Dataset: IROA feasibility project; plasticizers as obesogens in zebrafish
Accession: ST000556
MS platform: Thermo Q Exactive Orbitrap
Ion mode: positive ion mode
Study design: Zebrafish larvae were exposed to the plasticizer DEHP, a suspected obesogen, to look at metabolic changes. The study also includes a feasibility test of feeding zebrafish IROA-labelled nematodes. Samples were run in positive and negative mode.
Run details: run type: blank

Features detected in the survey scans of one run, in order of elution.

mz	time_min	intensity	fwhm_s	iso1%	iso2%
237.221	16.08	2.3e4	4	-	-
255.231	16.09	8.1e4	4	29	-
250.086	16.09	1.9e4	3	-	-
389.266	16.09	7.7e4	3	-	-
429.261	16.09	4.6e4	2	18	-
379.236	16.09	2.0e4	4	-	-
171.099	16.10	2.8e4	70	-	-
390.272	16.11	2.0e4	3	-	-
83.056	16.13	3.5e4	11	-	-
90.507	16.13	2.7e4	6	-	-
85.076	16.13	9.3e4	1	-	-
364.343	16.14	2.1e4	3	-	-
422.291	16.14	4.9e4	3	37	-
427.243	16.14	4.4e4	3	-	-
405.262	16.14	2.2e4	4	38	-
102.535	16.14	2.1e4	2	-	-
926.257	16.15	1.7e4	2	-	-
90.526	16.16	7.8e4	2	-	-
998.296	16.16	3.2e4	2	-	-
83.041	16.16	3.3e4	7	-	-
81.520	16.18	2.6e4	2	-	-
90.976	16.18	1.3e5	45	-	-
185.115	16.19	2.5e4	69	-	-
434.465	16.20	5.1e4	4	-	-
90.526	16.20	7.8e4	3	-	-
113.071	16.20	3.6e4	1	-	-
383.330	16.20	2.0e4	66	-	-
722.576	16.20	2.0e4	13	-	-
352.340	16.21	4.0e4	31	-	-
328.323	16.21	2.7e4	47	-	-
344.314	16.21	1.7e4	5	-	-
83.082	16.22	2.7e4	3	-	-
281.247	16.23	3.0e4	4	-	-
90.526	16.24	7.2e4	7	-	-
704.205	16.24	2.3e4	7	-	-
81.520	16.25	2.7e4	5	-	-
85.076	16.26	1.0e5	1	-	-
90.507	16.26	3.1e4	5	-	-
238.253	16.26	2.4e4	4	-	-
71.085	16.26	2.1e4	7	-	-
433.979	16.26	4.1e4	4	-	-
702.214	16.26	3.9e4	5	71	-
197.226	16.26	1.9e4	4	-	-
85.076	16.27	6.9e4	1	-	-
704.213	16.27	1.8e4	4	-	-
79.018	16.29	1.7e4	1	-	-
434.002	16.30	4.4e4	3	30	-
434.481	16.30	3.5e4	2	29	-
111.522	16.30	3.1e4	7	-	-
83.082	16.30	2.8e4	7	-	-
108.518	16.30	2.0e4	9	-	-
303.288	16.30	2.0e4	4	-	-
433.990	16.31	5.2e4	3	-	-
83.041	16.32	3.5e4	8	-	-
90.506	16.32	2.8e4	1	-	-
84.057	16.33	4.8e4	2	-	-
468.320	16.34	1.3e5	22	-	-
393.199	16.34	7.2e4	54	-	-
490.392	16.34	2.3e4	19	-	-
101.099	16.34	1.7e4	9	-	-
446.338	16.34	6.4e4	22	-	-
123.079	16.35	4.0e4	1	-	-
90.507	16.35	2.6e4	2	-	-
463.361	16.35	7.5e4	23	32	-
469.318	16.35	3.4e4	20	-	-
998.291	16.36	3.2e4	14	-	-
111.522	16.36	3.1e4	9	-	-
74.060	16.36	1.3e5	14	4	-
97.076	16.36	6.7e4	21	-	-
483.289	16.36	1.9e4	15	42	-
85.076	16.37	9.3e4	1	-	-
113.071	16.37	3.5e4	2	-	-
283.262	16.37	1.6e4	5	-	-
84.058	16.37	4.7e4	1	-	-
454.241	16.38	2.4e4	49	-	-
90.526	16.38	8.4e4	5	-	-
342.298	16.38	6.0e4	76	-	-
102.535	16.38	1.7e4	5	-	-
282.279	16.39	3.4e4	5	-	-
433.976	16.41	3.3e4	1	-	-
126.103	16.41	2.7e4	3	-	-
90.507	16.41	2.7e4	5	-	-
85.076	16.42	8.6e4	1	-	-
405.261	16.42	3.7e4	6	-	-
998.281	16.42	3.2e4	2	-	-
422.291	16.42	3.0e4	5	15	-
343.301	16.42	1.7e4	33	-	-
427.242	16.43	2.6e4	5	-	-
99.531	16.45	9.4e4	30	-	-
453.242	16.46	9.3e4	101	-	-
90.507	16.46	2.4e4	3	-	-
102.535	16.46	2.1e4	4	-	-
123.044	16.46	1.6e4	3	-	-
998.288	16.46	3.7e4	11	-	-
83.040	16.46	3.5e4	15	-	-
98.071	16.46	2.5e4	38	-	-
156.600	16.46	2.2e4	9	-	-
85.076	16.47	9.9e4	1	-	-
84.058	16.47	4.6e4	2	-	-
179.070	16.48	6.1e4	3	-	-
83.056	16.48	2.9e4	8	-	-
291.195	16.48	2.8e4	4	-	-
83.081	16.48	2.6e4	4	-	-
434.480	16.48	3.4e4	2	34	-
161.059	16.49	1.6e4	3	-	-
702.216	16.49	1.9e4	6	65	44
111.522	16.51	2.7e4	9	-	-
126.103	16.52	2.2e4	2	-	-
85.076	16.53	1.0e5	1	-	-
123.080	16.53	2.6e4	3	-	-
84.058	16.53	4.8e4	1	-	-
367.335	16.53	2.9e4	25	-	-
197.153	16.54	1.6e4	52	-	-
434.479	16.54	3.7e4	4	28	-
519.141	16.54	2.0e4	17	-	-
71.085	16.54	1.8e4	1	-	-
102.535	16.54	1.7e4	4	-	-
499.287	16.55	1.9e4	17	-	-
83.056	16.56	2.4e4	2	-	-
84.058	16.58	4.2e4	3	-	-
102.535	16.58	2.1e4	2	-	-
543.442	16.59	2.4e4	58	-	-
477.306	16.59	2.3e4	18	-	-
332.336	16.59	1.7e4	19	-	-
83.041	16.60	3.4e4	2	-	-
998.295	16.60	3.3e4	2	-	-
632.562	16.60	2.5e4	5	-	-
449.337	16.61	3.8e4	7	-	-
419.314	16.61	2.4e4	29	-	-
102.535	16.61	2.2e4	1	-	-
436.340	16.61	1.3e5	6	31	-
90.526	16.61	7.7e4	14	-	-
167.033	16.62	8.7e4	6	-	-
150.026	16.62	8.0e4	6	-	-
415.271	16.62	6.1e4	6	-	-
95.060	16.62	5.2e4	43	-	-
113.132	16.62	4.5e4	6	-	-
280.161	16.62	3.3e4	7	-	-
111.522	16.62	2.8e4	3	-	-
121.028	16.62	2.4e4	5	-	-
102.535	16.62	2.1e4	2	-	-
85.076	16.62	1.1e5	1	-	-
190.050	16.62	4.6e4	6	-	-
81.520	16.63	3.4e4	15	-	-
71.083	16.63	1.9e4	5	-	-
422.326	16.64	7.6e4	5	30	-
71.085	16.64	7.2e4	7	-	-
84.058	16.64	4.7e4	5	-	-
998.282	16.64	3.5e4	2	-	-
803.544	16.64	3.9e4	4	61	24
335.221	16.64	2.9e4	4	22	-
429.240	16.65	6.0e4	7	27	-
402.357	16.66	4.8e4	6	31	-
83.040	16.66	3.4e4	6	-	-
89.506	16.66	2.4e4	17	-	-
111.522	16.67	2.4e4	7	-	-
102.535	16.68	2.4e4	4	-	-
446.120	16.69	5.5e4	4	-	-
611.164	16.69	1.8e4	3	-	-
643.207	16.69	1.8e4	3	-	-
297.081	16.69	1.8e4	4	-	-
433.979	16.69	1.7e4	4	-	-
595.155	16.69	1.6e4	3	44	-
445.120	16.69	1.1e5	4	-	-
593.159	16.69	3.4e4	3	-	-
179.070	16.69	3.0e4	3	-	-
642.211	16.69	2.8e4	3	-	-
291.195	16.69	2.7e4	3	-	-
224.063	16.69	2.7e4	3	-	-
656.226	16.69	2.6e4	3	47	38
649.119	16.69	2.1e4	3	66	50
447.117	16.70	2.8e4	4	43	-
594.153	16.70	2.4e4	3	-	-
649.126	16.70	2.1e4	3	65	50
355.068	16.70	1.9e4	4	-	-
998.295	16.71	3.7e4	5	-	-
434.465	16.72	2.3e4	18	-	-
399.248	16.72	1.8e4	25	-	-
255.231	16.75	1.9e4	3	-	-
83.056	16.75	2.7e4	9	-	-
81.520	16.76	3.8e4	7	-	-
144.085	16.76	2.3e4	29	-	-
90.526	16.77	6.6e4	4	-	-
122.924	16.78	2.1e4	30	-	-
565.423	16.79	6.1e4	69	-	-
776.228	16.79	3.9e4	15	-	-
431.318	16.79	2.8e4	6	-	-
354.284	16.79	1.8e4	22	-	-
560.471	16.80	3.1e4	27	-	-
111.522	16.80	2.0e4	10	-	-
781.182	16.81	1.8e4	6	-	-
84.058	16.81	4.4e4	9	-	-
433.992	16.81	2.0e4	3	-	-
777.234	16.82	3.2e4	8	-	-
481.331	16.82	2.1e4	14	-	-
132.003	16.82	1.8e4	15	-	-
335.221	16.82	3.4e4	3	-	-
758.219	16.82	2.0e4	20	-	-
81.520	16.83	4.1e4	2	-	-
104.070	16.83	2.5e4	19	-	-
